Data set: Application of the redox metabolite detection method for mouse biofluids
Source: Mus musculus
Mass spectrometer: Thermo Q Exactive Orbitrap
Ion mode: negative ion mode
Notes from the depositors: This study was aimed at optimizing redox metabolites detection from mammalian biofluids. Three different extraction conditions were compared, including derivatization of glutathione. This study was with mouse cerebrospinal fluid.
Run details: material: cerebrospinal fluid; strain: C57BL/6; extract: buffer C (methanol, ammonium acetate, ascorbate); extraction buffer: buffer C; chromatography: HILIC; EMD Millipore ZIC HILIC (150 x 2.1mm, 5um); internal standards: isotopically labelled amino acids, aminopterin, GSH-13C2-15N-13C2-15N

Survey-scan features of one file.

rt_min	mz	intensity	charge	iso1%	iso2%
3.45	337.206	3.1e4	-	-	-
3.45	130.095	2.1e4	-	-	-
3.45	116.035	1.9e4	-	-	-
3.47	113.036	7.0e4	-	-	-
3.47	173.118	2.1e4	-	-	-
3.47	72.993	1.8e4	-	-	-
3.47	253.145	1.7e4	-	-	-
3.50	93.019	4.3e4	-	-	-
3.50	262.153	3.0e4	-	-	-
3.50	295.264	1.8e4	-	-	-
3.52	268.046	1.0e5	-	-	-
3.52	138.056	2.3e4	-	-	-
3.52	144.975	2.0e4	-	-	-
3.55	96.977	1.3e5	-	-	-
3.55	137.036	1.1e5	-	-	-
3.55	103.004	1.9e4	-	-	-
3.57	151.076	3.4e4	-	-	-
3.57	129.031	3.4e4	-	-	-
3.57	86.025	2.2e4	-	-	-
3.57	229.035	2.2e4	-	-	-
3.57	94.030	2.1e4	-	-	-
3.57	168.999	2.0e4	-	-	-
3.57	166.066	1.9e4	-	-	-
3.57	94.038	1.7e4	-	-	-
3.60	123.009	2.4e4	-	-	-
3.60	191.083	2.4e4	-	-	-
3.60	289.093	1.9e4	-	-	-
3.63	321.211	2.5e4	-	-	-
3.63	321.174	2.3e4	-	-	-
3.63	251.096	2.1e4	-	-	-
3.63	222.915	1.7e4	-	-	-
3.63	421.227	1.7e4	-	-	-
3.65	145.051	9.2e4	-	-	-
3.65	169.087	4.6e4	-	-	-
3.65	159.066	3.3e4	-	-	-
3.65	133.992	2.3e4	-	-	-
3.65	191.108	2.2e4	-	-	-
3.65	208.986	1.9e4	-	-	-
3.65	212.075	1.8e4	-	-	-
3.68	153.992	2.3e4	-	-	-
